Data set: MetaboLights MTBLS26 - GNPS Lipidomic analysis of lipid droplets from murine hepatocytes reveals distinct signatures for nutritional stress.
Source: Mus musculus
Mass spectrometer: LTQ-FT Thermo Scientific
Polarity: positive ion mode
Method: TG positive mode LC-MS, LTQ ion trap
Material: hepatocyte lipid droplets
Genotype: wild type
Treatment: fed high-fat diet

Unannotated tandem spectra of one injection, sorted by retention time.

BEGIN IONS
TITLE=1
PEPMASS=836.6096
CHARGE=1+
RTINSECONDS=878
282.7668 3
373.2546 11
487.3506 29
506.4515 6
508.2041 38
530.2367 5
551.3411 15
552.2964 100
630.6697 3
651.5143 11
691.4160 8
700.9450 4
703.6418 6
768.6866 4
775.6864 4
777.4970 21
793.5684 34
END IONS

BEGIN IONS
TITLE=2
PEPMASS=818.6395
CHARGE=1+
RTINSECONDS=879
503.1390 4
519.5630 7
521.5310 9
545.6329 19
547.6797 3
601.5427 6
615.7163 7
648.7784 6
677.4556 100
678.0909 3
681.6879 4
750.6122 13
759.3755 47
760.0446 3
760.6096 14
780.0382 3
783.7805 3
797.6757 3
800.9962 6
END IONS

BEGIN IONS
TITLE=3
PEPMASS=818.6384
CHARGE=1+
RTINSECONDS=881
573.4471 4
575.4820 16
601.4438 6
677.5101 100
681.7466 3
749.3450 7
750.0721 7
759.4063 28
760.5195 16
800.2687 5
801.4874 8
END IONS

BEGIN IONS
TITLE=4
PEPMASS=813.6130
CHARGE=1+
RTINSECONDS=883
184.0539 100
185.0393 25
185.9649 11
443.1924 4
463.1361 13
464.2884 16
508.2759 14
509.3208 14
528.1937 35
529.2354 48
628.4097 13
770.4958 24
END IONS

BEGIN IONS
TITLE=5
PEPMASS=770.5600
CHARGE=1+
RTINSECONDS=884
627.4575 11
628.4141 43
629.4573 100
END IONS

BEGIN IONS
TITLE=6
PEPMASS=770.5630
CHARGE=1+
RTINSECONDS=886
342.1938 4
627.4545 11
628.4989 51
629.4347 100
END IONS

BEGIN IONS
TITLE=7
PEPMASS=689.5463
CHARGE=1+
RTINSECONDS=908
317.1400 12
344.9091 5
351.2145 100
353.3159 73
385.3191 10
407.2195 34
409.1803 20
433.9542 12
620.2728 5
655.5455 7
672.4754 27
END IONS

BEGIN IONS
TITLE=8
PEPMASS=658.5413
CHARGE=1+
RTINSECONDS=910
269.2439 4
287.2896 6
293.2666 12
311.2936 26
313.2164 72
337.2526 34
339.3563 6
361.3168 6
385.2038 12
623.3612 20
641.4185 100
END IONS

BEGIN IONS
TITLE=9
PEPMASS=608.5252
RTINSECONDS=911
311.1799 25
313.3636 6
337.3128 41
339.3545 4
573.3934 100
591.3658 96
END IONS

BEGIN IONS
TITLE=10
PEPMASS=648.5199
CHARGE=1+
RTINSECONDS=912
201.0786 7
203.2071 7
259.3217 4
269.1896 21
287.1955 43
327.1703 100
487.2383 41
631.2845 32
END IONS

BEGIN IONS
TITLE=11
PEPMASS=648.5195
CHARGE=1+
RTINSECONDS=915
201.0671 7
203.1307 5
259.2653 3
269.1682 21
287.1685 40
327.1585 100
487.2400 41
631.3105 30
END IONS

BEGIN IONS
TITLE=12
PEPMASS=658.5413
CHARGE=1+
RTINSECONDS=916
269.2708 4
287.2910 5
293.2479 12
311.1794 30
313.2025 100
337.2266 26
339.2019 4
385.2880 18
623.5204 17
641.3609 71
END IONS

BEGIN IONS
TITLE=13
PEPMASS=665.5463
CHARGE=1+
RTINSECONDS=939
309.1989 4
313.2372 5
314.3369 6
327.3126 11
329.1238 5
351.1305 21
352.2617 34
353.2379 11
359.2353 7
361.3723 4
383.2805 12
385.1820 7
407.3151 10
408.2903 25
409.3301 15
528.6921 4
552.2725 10
553.2435 25
608.2684 23
609.2415 100
630.6097 3
648.5547 9
END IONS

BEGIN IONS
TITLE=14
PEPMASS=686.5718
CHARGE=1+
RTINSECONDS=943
202.0914 4
267.0378 4
281.0456 3
312.7753 10
313.3107 15
339.3445 27
340.3188 26
341.1595 40
342.0424 3
343.0638 24
355.1174 15
357.0830 7
371.1460 4
375.0447 4
385.3763 10
387.4303 8
429.0528 33
429.9953 34
431.0210 100
518.9572 4
549.4005 9
560.0423 3
577.5854 4
623.3849 6
651.4581 15
668.8557 3
669.5591 94
END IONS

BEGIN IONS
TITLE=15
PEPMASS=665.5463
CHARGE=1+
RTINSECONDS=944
303.3531 3
311.2972 7
314.1767 7
315.3515 5
327.2947 14
329.2049 5
351.2816 28
352.1856 42
353.2227 21
354.2659 3
359.2090 10
361.3005 8
368.2755 9
383.2574 24
385.2635 10
386.1748 3
407.1551 18
408.2566 42
409.2946 28
528.9248 3
552.3157 8
552.9697 15
553.5209 15
596.9852 5
608.1953 22
609.2831 100
629.4571 4
630.3400 3
648.5042 19
END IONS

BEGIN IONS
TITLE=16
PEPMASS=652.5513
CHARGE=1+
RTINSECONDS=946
328.1220 29
337.3168 15
346.3636 4
347.3636 5
353.2932 42
355.3705 37
379.1593 43
448.3636 4
463.3427 44
477.1942 28
490.2279 14
491.3073 100
516.7166 17
547.7831 9
593.1378 7
617.1362 22
634.0909 5
635.3591 90
END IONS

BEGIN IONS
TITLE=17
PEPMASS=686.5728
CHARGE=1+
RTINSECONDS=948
268.9942 4
274.8533 3
282.1340 7
294.3456 10
311.1805 4
311.8204 5
337.3548 5
339.3711 21
340.2742 35
341.1554 23
342.1380 11
342.9799 22
371.1786 4
405.4042 3
429.0638 20
430.0260 39
430.9130 100
445.2406 7
577.5955 3
669.3362 66
678.3525 5
END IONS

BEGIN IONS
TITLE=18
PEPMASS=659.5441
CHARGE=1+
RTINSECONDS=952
227.2551 4
228.2112 3
270.2419 4
293.2435 13
294.2507 15
311.2677 16
312.1776 25
313.2412 100
314.2329 90
385.3889 8
386.3276 11
624.4930 7
642.5086 76
END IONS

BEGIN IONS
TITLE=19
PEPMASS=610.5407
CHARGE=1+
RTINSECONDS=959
221.0202 7
263.2928 3
267.0593 7
281.1106 5
311.2864 14
313.2010 80
331.1636 3
337.1706 39
339.3166 28
354.9846 100
356.0564 3
575.3848 75
592.2465 6
592.7939 15
593.5022 41
END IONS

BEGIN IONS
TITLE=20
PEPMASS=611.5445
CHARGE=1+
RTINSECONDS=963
221.9530 3
267.0342 5
267.9876 5
281.1408 3
282.0446 6
312.3463 5
313.2438 9
314.3131 15
337.2892 11
338.3936 10
339.3341 5
340.3382 5
355.0047 61
355.9854 100
371.9766 5
576.4607 32
594.1306 19
594.6949 4
END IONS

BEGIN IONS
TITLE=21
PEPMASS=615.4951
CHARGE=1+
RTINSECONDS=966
277.2420 3
303.1190 25
311.3369 7
313.3226 11
333.2474 14
335.3060 8
337.2987 14
339.2656 13
341.2986 6
342.2913 4
359.1543 100
361.3233 29
END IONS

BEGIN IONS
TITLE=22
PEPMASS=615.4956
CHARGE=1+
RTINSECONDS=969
277.2720 4
303.2425 19
311.3564 6
313.3028 11
333.1317 12
335.3123 12
337.2094 30
339.2680 10
342.3283 4
359.1397 100
361.1637 33
597.5804 3
END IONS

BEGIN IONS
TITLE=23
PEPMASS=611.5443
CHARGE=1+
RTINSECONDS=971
221.0901 4
222.2149 5
263.2412 4
267.0787 8
268.0391 4
281.1454 9
282.2399 6
311.2572 14
312.2789 9
313.2332 58
314.3063 39
337.2238 24
338.2774 18
339.3193 16
340.3311 14
355.0531 86
356.0103 100
371.9488 6
542.8890 5
576.3972 87
594.2103 41
594.7701 4
END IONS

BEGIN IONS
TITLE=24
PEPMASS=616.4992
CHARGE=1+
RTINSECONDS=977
277.2651 7
303.2415 22
304.2484 12
311.2961 3
313.2223 15
314.3082 6
333.2786 14
334.2898 6
335.2138 11
336.3820 5
337.2339 26
338.3042 12
339.1330 8
340.3094 7
359.1657 100
360.1930 59
361.2293 25
362.3676 15
END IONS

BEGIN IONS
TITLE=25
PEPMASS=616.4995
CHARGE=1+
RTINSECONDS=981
277.2643 3
303.1652 26
304.2055 11
311.2176 4
313.2606 15
314.2834 7
333.2492 14
334.3021 7
335.2229 12
336.2851 4
337.2150 19
338.3129 7
339.3345 12
340.3069 7
359.2090 100
360.1820 54
361.3028 28
362.3227 17
END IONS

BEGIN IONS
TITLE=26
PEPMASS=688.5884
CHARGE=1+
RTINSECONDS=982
269.0316 29
283.1341 7
287.2239 9
303.7778 7
332.1335 7
339.1827 15
341.1987 22
341.9604 15
343.0883 39
344.1021 21
344.9722 27
356.0552 9
357.1018 21
358.1357 21
359.0000 4
360.2727 4
387.2242 9
389.6787 7
402.7747 9
429.0505 20
430.1841 27
431.0183 100
432.1459 55
433.0012 61
502.8723 7
551.8306 16
619.6818 7
620.3196 8
643.4741 21
653.4880 44
670.8743 50
671.5413 63
END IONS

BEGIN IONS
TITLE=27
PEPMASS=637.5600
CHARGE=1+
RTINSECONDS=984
310.3187 6
337.2230 15
338.2134 18
339.2873 13
340.2447 17
601.8862 4
602.4336 100
620.2759 74
620.7954 12
END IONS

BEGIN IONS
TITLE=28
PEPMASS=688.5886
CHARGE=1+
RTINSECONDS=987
280.8635 5
285.1862 12
287.0421 5
339.3258 27
341.1391 26
342.0875 18
343.0674 28
343.9139 24
344.8235 7
354.8687 5
356.2202 4
357.0840 21
358.0378 5
358.9541 10
416.2310 8
428.8131 8
429.8092 32
431.0906 80
432.0267 74
432.9786 100
551.8831 14
579.5947 5
620.6353 7
653.3704 31
670.3621 7
671.5392 59
END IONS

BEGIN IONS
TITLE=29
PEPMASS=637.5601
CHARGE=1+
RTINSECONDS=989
310.3233 4
337.2083 10
338.2221 17
339.2011 14
340.1956 18
601.6840 4
602.4490 100
620.3685 92
END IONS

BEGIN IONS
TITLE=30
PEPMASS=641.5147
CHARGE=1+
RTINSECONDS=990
283.2352 5
303.2335 24
305.2225 8
327.1827 9
328.2347 9
337.2874 17
339.2900 20
341.2167 23
342.3191 11
359.1782 100
361.1643 33
363.2852 3
367.2179 9
383.2646 11
384.2065 17
385.2357 13
572.7404 4
623.3021 5
END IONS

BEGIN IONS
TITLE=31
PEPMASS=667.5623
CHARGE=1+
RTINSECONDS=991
264.1841 8
311.2438 100
312.0621 8
327.2341 24
328.2387 33
329.2754 35
339.3780 17
353.2863 10
354.2043 15
363.4074 5
367.2090 40
368.3559 24
369.0919 17
383.3202 11
384.3318 39
385.2679 66
389.1402 5
393.2307 5
407.6790 8
409.2227 10
411.3774 16
492.3229 6
530.7679 38
565.6824 6
598.6808 8
604.8574 6
609.9121 9
632.4959 25
649.8727 11
650.6044 29
END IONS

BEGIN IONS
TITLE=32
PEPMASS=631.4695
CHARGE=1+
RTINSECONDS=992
327.2307 4
349.1782 17
465.3203 26
487.3096 100
END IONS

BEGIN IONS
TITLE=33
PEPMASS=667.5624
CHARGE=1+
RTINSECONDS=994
309.3136 7
311.2525 100
327.1868 18
328.1701 14
329.3702 9
336.4121 8
353.3382 6
354.1998 12
361.0987 10
362.4063 5
367.3771 37
368.3404 18
369.3014 16
370.3670 16
383.2449 28
384.1859 26
385.2274 23
393.4139 4
394.4156 9
409.3118 4
410.3572 16
411.2105 4
478.4749 12
491.2303 4
492.7280 5
530.6382 7
583.5855 4
598.7797 20
599.7142 6
604.5054 4
622.6343 6
632.3791 9
650.4188 24
END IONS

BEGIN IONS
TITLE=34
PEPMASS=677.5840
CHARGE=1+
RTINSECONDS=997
188.8192 4
227.1723 6
287.1919 37
288.2689 41
327.3651 5
355.1983 100
356.2195 90
407.2964 12
487.6812 8
488.2413 19
503.9969 6
516.4462 10
543.2642 8
608.6295 14
609.5831 18
617.6321 7
660.4634 77
END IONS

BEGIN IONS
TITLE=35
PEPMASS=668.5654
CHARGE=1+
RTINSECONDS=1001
283.1005 40
311.3342 54
329.1524 9
330.3204 4
341.2234 4
355.2852 14
367.4391 5
369.1770 100
371.3237 12
395.3081 35
397.1812 9
453.5445 7
479.4529 15
493.4242 9
507.3069 5
531.9590 4
532.5889 5
542.0370 4
549.5533 9
591.6909 4
600.2736 7
600.8002 13
610.7340 6
633.7169 8
650.7689 10
651.5107 31
END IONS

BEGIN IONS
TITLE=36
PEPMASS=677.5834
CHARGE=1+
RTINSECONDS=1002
203.2170 14
269.1782 8
270.2277 13
287.2284 38
288.3001 25
328.2326 4
355.2488 100
356.2215 80
464.4987 5
466.0210 6
487.3680 5
488.3439 34
515.1890 8
516.4189 38
540.8539 18
585.6735 4
608.7503 18
609.7635 9
617.4646 12
631.2107 10
660.3574 97
668.4283 9
END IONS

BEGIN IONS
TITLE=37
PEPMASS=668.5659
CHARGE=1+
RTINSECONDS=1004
283.3545 50
311.2370 100
312.2710 45
313.3198 8
329.1461 14
353.1424 6
355.3888 10
361.1458 4
362.2739 7
367.4073 4
368.2742 7
369.2631 64
371.0934 12
385.3430 8
386.2717 10
394.0482 4
395.3398 17
397.2955 22
411.4084 3
423.3724 6
425.4122 5
479.3505 28
493.0603 16
493.5844 24
521.4094 3
531.7941 33
534.9493 5
549.5362 13
577.5947 4
599.7078 15
600.5582 19
633.2306 5
651.0367 14
651.6230 10
END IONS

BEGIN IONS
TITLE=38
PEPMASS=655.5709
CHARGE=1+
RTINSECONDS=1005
201.0000 5
297.2727 7
298.2835 27
300.1818 6
343.2385 74
349.4120 12
355.2320 48
356.1738 21
369.0047 21
381.2668 35
384.3575 36
464.5455 6
465.4546 6
466.3601 80
478.8593 15
480.4019 19
494.7518 19
502.4546 6
503.3636 5
504.4546 7
511.4432 100
518.7452 34
528.6364 8
586.5455 6
587.9273 32
597.0909 6
620.4516 37
637.4069 12
638.4525 51
END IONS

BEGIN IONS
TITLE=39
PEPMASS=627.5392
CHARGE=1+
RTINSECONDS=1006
327.1865 18
328.1626 15
465.3242 44
466.3277 100
610.3344 10
END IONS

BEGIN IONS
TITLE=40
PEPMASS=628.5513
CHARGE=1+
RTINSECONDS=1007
327.2047 14
328.1973 20
329.2847 10
355.1727 12
439.4662 5
465.3450 30
466.3111 95
467.3245 100
610.3661 9
611.3303 14
END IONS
